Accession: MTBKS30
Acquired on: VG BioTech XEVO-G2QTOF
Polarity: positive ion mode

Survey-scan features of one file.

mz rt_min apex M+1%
182.980 1.95 2.0e2 -
176.032 1.95 1.4e2 -
242.977 1.96 1.3e2 -
139.003 1.96 3.5e2 -
326.143 1.96 2.4e2 -
186.955 1.96 3.0e2 -
307.078 1.96 2.7e2 -
189.962 1.97 1.6e2 -
232.978 1.97 1.5e2 -
257.112 1.97 1.2e2 -
184.977 1.97 1.8e2 -
308.085 1.97 3.0e2 -
116.051 1.97 2.4e2 -
292.045 1.97 1.6e2 -
130.005 1.97 1.4e2 -
249.119 1.97 1.3e2 -
145.048 1.97 1.2e2 -
232.099 1.98 1.9e2 -
230.985 1.98 1.5e2 -
102.010 1.98 1.7e2 -
259.074 1.98 1.2e2 -
237.086 1.98 1.2e2 -
96.958 1.98 1.1e2 -
141.960 1.98 4.0e2 -
291.087 1.98 3.1e2 -
154.989 1.98 1.6e2 -
182.964 1.98 1.4e2 -
143.038 1.98 1.3e2 -
166.087 1.99 2.5e2 -
186.961 1.99 2.0e2 -
147.030 1.99 1.7e2 -
111.022 1.99 1.3e2 -
184.980 1.99 1.2e2 -
148.059 1.99 3.2e2 -
134.044 1.99 1.4e2 -
138.090 1.99 1.2e2 -
307.083 1.99 4.2e2 -
158.005 1.99 4.0e2 -
114.055 1.99 2.2e2 -
159.967 1.99 1.3e2 -
199.989 1.99 1.2e2 -
98.982 1.99 1.2e2 -
166.080 2.00 2.1e2 -
186.952 2.00 3.2e2 -
130.007 2.00 2.6e2 -
182.982 2.00 2.3e2 -
125.063 2.00 2.0e2 -
309.098 2.00 1.5e2 -
96.961 2.00 1.3e2 -
153.127 2.00 1.2e2 -
221.088 2.01 3.4e2 -
292.052 2.01 2.9e2 -
110.013 2.01 1.9e2 -
132.099 2.01 1.5e2 -
221.097 2.01 2.3e2 -
410.162 2.01 2.9e2 -
120.081 2.01 2.4e2 -
307.078 2.01 1.7e2 -
232.104 2.01 1.3e2 -
175.089 2.04 2.3e2 -
102.012 2.04 2.1e2 -
212.094 2.04 1.4e2 -
481.105 2.04 1.4e2 -
124.041 2.04 1.3e2 -
182.987 2.04 2.6e2 -
112.016 2.04 1.7e2 -
156.965 2.04 1.2e2 -
306.102 2.05 3.8e2 -
203.078 2.05 3.8e2 -
186.957 2.05 2.9e2 -
233.983 2.05 1.7e2 -
159.964 2.05 1.3e2 -
168.099 2.06 3.5e2 -
111.019 2.06 2.5e2 -
310.064 2.06 2.1e2 -
157.015 2.06 1.3e2 -
371.147 2.06 1.3e2 -
153.044 2.06 1.2e2 -
303.085 2.06 3.9e2 32
477.130 2.06 1.7e2 -
85.028 2.06 1.3e2 -
153.037 2.07 1.6e2 -
169.968 2.07 1.3e2 -
145.050 2.07 1.3e2 -
474.104 2.07 1.2e2 -
182.983 2.07 3.3e2 -
139.004 2.07 2.4e2 -
127.039 2.07 2.1e2 -
291.078 2.07 1.4e2 -
111.006 2.07 1.3e2 -
605.219 2.07 2.7e2 -
186.954 2.07 2.3e2 -
286.137 2.07 1.7e2 -
476.138 2.08 1.4e2 -
249.121 2.08 1.4e2 -
166.085 2.08 3.1e2 -
606.234 2.08 2.8e2 -
660.170 2.08 1.2e2 -
130.049 2.09 3.0e2 -
111.020 2.09 1.8e2 -
110.018 2.09 1.9e2 -
210.073 2.09 1.8e2 -
308.095 2.10 2.4e2 -
143.040 2.10 1.2e2 -
540.142 2.11 1.2e2 -
113.059 2.11 1.2e2 -
199.990 2.11 1.1e2 -
113.960 2.11 2.2e2 -
540.126 2.11 2.0e2 -
131.070 2.11 1.5e2 -
156.963 2.12 1.3e2 -
127.071 2.12 3.8e2 -
352.230 2.12 2.4e2 -
307.089 2.12 2.0e2 -
182.988 2.13 1.3e2 -
113.963 2.13 1.3e2 -
181.060 2.13 4.1e2 -
345.143 2.13 1.9e2 -
382.189 2.14 3.2e2 -
606.254 2.14 2.4e2 -
148.058 2.14 2.0e2 -
467.048 2.15 4.3e2 -
460.216 2.15 3.4e2 -
171.990 2.15 1.6e2 -
127.069 2.15 3.8e2 -
286.136 2.15 3.8e2 -
489.209 2.15 1.7e2 -
179.039 2.15 1.3e2 -
181.064 2.16 3.6e2 -
425.059 2.16 1.5e2 -
157.998 2.16 3.1e2 -
265.118 2.16 1.3e2 -
606.244 2.16 3.1e2 -
193.069 2.16 2.8e2 -
129.020 2.16 2.3e2 -
458.207 2.16 1.9e2 -
350.106 2.16 1.6e2 -
382.177 2.16 1.3e2 -
354.093 2.16 1.2e2 -
181.051 2.17 2.0e2 -
388.121 2.17 1.9e2 -
148.061 2.17 1.8e2 -
171.994 2.17 1.7e2 -
147.076 2.17 1.6e2 -
166.090 2.17 1.3e2 -
182.983 2.17 2.8e2 -
426.028 2.17 2.3e2 -
409.046 2.17 1.7e2 -
150.072 2.17 1.6e2 -
143.035 2.17 1.3e2 -
307.087 2.18 1.8e2 -
328.194 2.18 1.3e2 -
186.957 2.21 3.1e2 -
130.049 2.22 3.2e2 -
111.019 2.22 2.2e2 -
232.096 2.23 3.4e2 -
125.064 2.23 2.5e2 -
247.126 2.23 1.5e2 -
398.174 2.24 1.9e2 -
151.033 2.24 1.2e2 -
193.072 2.25 2.7e2 -
96.961 2.25 1.7e2 -
121.065 2.27 1.2e2 -
107.049 2.28 3.0e2 -
190.083 2.28 2.3e2 -
169.973 2.28 1.6e2 -
148.074 2.28 1.2e2 -
361.138 2.29 2.1e2 -
153.139 2.29 1.6e2 -
158.067 2.30 2.2e2 -
182.984 2.30 2.2e2 -
159.962 2.30 1.2e2 -
308.088 2.31 2.0e2 -
139.072 2.31 1.2e2 -
182.980 2.32 1.6e2 -
141.953 2.32 1.2e2 -
156.101 2.32 1.1e2 -
125.061 2.35 1.2e2 -
112.017 2.36 1.6e2 -
308.093 2.36 2.7e2 -
188.954 2.36 1.1e2 -
113.964 2.37 1.6e2 -
483.180 2.37 1.5e2 -
589.239 2.37 1.3e2 -
606.235 2.38 2.7e2 -
484.194 2.38 1.5e2 -
195.123 2.38 1.3e2 -
279.108 2.38 1.3e2 -
148.059 2.38 2.3e2 -
382.181 2.38 1.7e2 -
113.059 2.38 1.2e2 -
307.083 2.38 1.5e2 -
147.928 2.38 1.3e2 -
143.037 2.38 1.2e2 -
131.072 2.38 1.2e2 -
130.048 2.39 2.8e2 -
279.136 2.39 1.4e2 -
467.050 2.39 2.0e2 -
113.959 2.39 1.2e2 -
373.112 2.40 3.1e2 -
169.981 2.40 2.0e2 -
619.262 2.40 1.6e2 -
153.053 2.40 1.5e2 -
182.987 2.40 2.7e2 -
147.045 2.40 1.5e2 -
112.015 2.40 1.4e2 -
184.095 2.41 2.7e2 -
139.040 2.41 1.8e2 -
153.128 2.41 1.4e2 -
151.036 2.42 1.2e2 -
265.117 2.43 2.2e2 -
126.072 2.43 1.4e2 -
193.071 2.44 2.0e2 -
139.037 2.44 1.4e2 -
128.953 2.45 2.7e2 -
709.177 2.45 1.8e2 -
709.199 2.45 3.1e2 -
517.161 2.45 2.5e2 -
355.100 2.46 3.0e2 -
158.081 2.46 2.4e2 -
157.050 2.46 2.4e2 -
517.151 2.46 1.5e2 -
143.039 2.46 1.3e2 -
115.086 2.46 1.2e2 -
158.077 2.47 3.4e2 -
371.099 2.47 1.3e2 -
96.962 2.47 1.3e2 -
113.964 2.50 2.1e2 -
147.931 2.50 1.2e2 -
184.980 2.50 1.2e2 -
147.041 2.51 3.3e2 -
169.974 2.51 3.3e2 -
218.117 2.51 2.5e2 -
129.018 2.53 1.9e2 -
219.046 2.53 1.9e2 -
954.332 2.53 1.4e2 -
410.218 2.53 1.2e2 -
954.352 2.53 2.3e2 -
236.151 2.55 3.2e2 -
148.060 2.55 1.9e2 -
179.036 2.55 1.7e2 -
153.051 2.55 2.8e2 -
130.010 2.55 2.0e2 -
112.017 2.56 1.7e2 -
135.103 2.56 1.5e2 -
169.977 2.56 4.3e2 -
137.058 2.56 3.2e2 -
153.058 2.56 2.7e2 -
792.288 2.56 1.6e2 -
149.930 2.56 1.5e2 -
122.096 2.56 1.5e2 -
96.960 2.56 1.4e2 -
141.954 2.57 1.9e2 -
110.018 2.58 3.2e2 -
143.038 2.58 2.3e2 -
339.045 2.58 2.3e2 -
413.088 2.58 1.3e2 -
335.109 2.58 4.0e2 -
342.210 2.58 3.2e2 -
195.064 2.58 2.6e2 -
105.068 2.58 1.5e2 -
130.048 2.59 2.4e2 -
102.012 2.59 1.8e2 -
159.962 2.59 1.8e2 -
141.961 2.59 1.6e2 -
130.006 2.59 3.3e2 -
822.288 2.59 1.8e2 -
646.230 2.59 1.5e2 -
111.983 2.59 1.5e2 -
281.102 2.59 1.4e2 -
156.964 2.59 1.2e2 -
147.927 2.59 1.1e2 -
182.981 2.60 3.1e2 -
984.332 2.60 2.3e2 64
335.103 2.60 2.2e2 -
199.987 2.60 2.1e2 -
985.359 2.60 1.9e2 -
89.506 2.60 1.4e2 -
147.931 2.60 1.3e2 -
135.078 2.60 1.2e2 -
179.029 2.60 1.1e2 -
171.992 2.60 2.5e2 -
143.039 2.60 2.4e2 -
793.286 2.60 1.4e2 -
454.190 2.60 1.4e2 -
146.116 2.60 4.2e2 -
128.949 2.60 4.1e2 -
168.064 2.60 3.3e2 -
195.060 2.60 1.4e2 -
184.986 2.60 1.3e2 -
202.945 2.61 3.2e2 -
129.019 2.61 1.4e2 -
1014.358 2.61 2.5e2 -
111.022 2.61 1.6e2 -
166.084 2.61 1.8e2 -
115.077 2.61 1.5e2 -
646.253 2.62 3.5e2 -
171.996 2.62 1.5e2 -
127.074 2.62 1.3e2 -
852.308 2.62 1.3e2 -
535.144 2.62 1.2e2 -
484.205 2.62 4.4e2 -
154.989 2.62 1.9e2 -
519.131 2.62 1.4e2 -
111.019 2.62 2.9e2 -
1014.378 2.62 2.6e2 -
308.092 2.62 2.1e2 -
519.157 2.62 1.9e2 -
112.015 2.62 1.6e2 -
474.108 2.63 2.3e2 -
207.066 2.63 2.7e2 -
186.956 2.63 2.4e2 -
984.369 2.63 2.0e2 -
130.005 2.64 2.7e2 -
142.084 2.66 4.1e2 -
748.154 2.66 2.9e2 -
130.048 2.66 2.3e2 -
737.153 2.66 2.1e2 -
137.060 2.66 1.7e2 -
239.150 2.66 1.6e2 -
229.153 2.66 1.5e2 -
136.063 2.66 1.3e2 -
803.112 2.68 2.9e2 -
223.133 2.68 2.4e2 -
724.191 2.68 2.1e2 -
763.120 2.68 2.1e2 -
531.109 2.68 1.9e2 -
822.304 2.68 1.8e2 -
659.150 2.68 1.4e2 -
500.121 2.68 1.2e2 -
128.952 2.69 2.8e2 -
737.164 2.69 2.6e2 -
724.217 2.69 1.3e2 75
803.151 2.70 3.7e2 65
708.200 2.70 2.1e2 -
706.186 2.70 1.7e2 -
852.321 2.70 1.6e2 -
392.145 2.70 1.3e2 -
147.046 2.72 2.3e2 -
392.158 2.72 1.3e2 -
169.051 2.72 2.5e2 -
660.161 2.72 2.4e2 -
289.108 2.74 1.7e2 -
89.507 2.74 1.7e2 -
169.981 2.74 1.5e2 -
356.113 2.74 1.4e2 -
251.141 2.74 2.8e2 -
762.099 2.74 2.3e2 -
113.964 2.74 1.9e2 -
403.082 2.74 1.3e2 79
158.117 2.74 1.2e2 -
711.212 2.75 3.8e2 -
287.124 2.75 1.9e2 -
447.117 2.75 1.8e2 -
804.125 2.75 1.7e2 -
749.164 2.75 1.2e2 -
403.074 2.75 2.6e2 40
723.182 2.75 1.6e2 -
809.108 2.75 1.5e2 -
202.952 2.76 2.5e2 -
762.127 2.76 2.2e2 -
600.076 2.76 1.4e2 -
102.014 2.76 1.4e2 -
166.088 2.76 1.2e2 -
674.163 2.76 1.2e2 -
727.221 2.77 3.6e2 -
762.115 2.77 3.4e2 -
658.156 2.77 2.3e2 -
184.987 2.77 1.5e2 -
387.104 2.77 1.4e2 -
175.059 2.80 1.6e2 -
169.978 2.81 2.3e2 -
912.273 2.81 1.6e2 -
181.086 2.82 2.7e2 -
129.019 2.82 1.9e2 -
153.089 2.82 1.3e2 -
130.052 2.83 1.8e2 -
658.168 2.83 1.4e2 -
341.089 2.84 2.9e2 -
128.948 2.84 2.5e2 -
130.063 2.84 2.1e2 -
454.171 2.84 1.7e2 -
353.083 2.84 1.5e2 -
403.075 2.84 1.4e2 -
174.090 2.85 2.2e2 -
693.208 2.85 1.8e2 -
803.140 2.85 1.7e2 -
403.574 2.85 1.4e2 -
1090.749 2.85 1.4e2 -
735.657 2.86 3.6e2 -
735.146 2.86 3.1e2 -
736.175 2.86 3.1e2 55
748.168 2.86 3.1e2 53
1415.380 2.86 2.0e2 -
726.197 2.86 2.0e2 -
763.129 2.86 1.7e2 -
191.086 2.86 1.6e2 -
659.171 2.86 1.6e2 -
1090.269 2.86 1.4e2 -
191.076 2.86 1.2e2 -
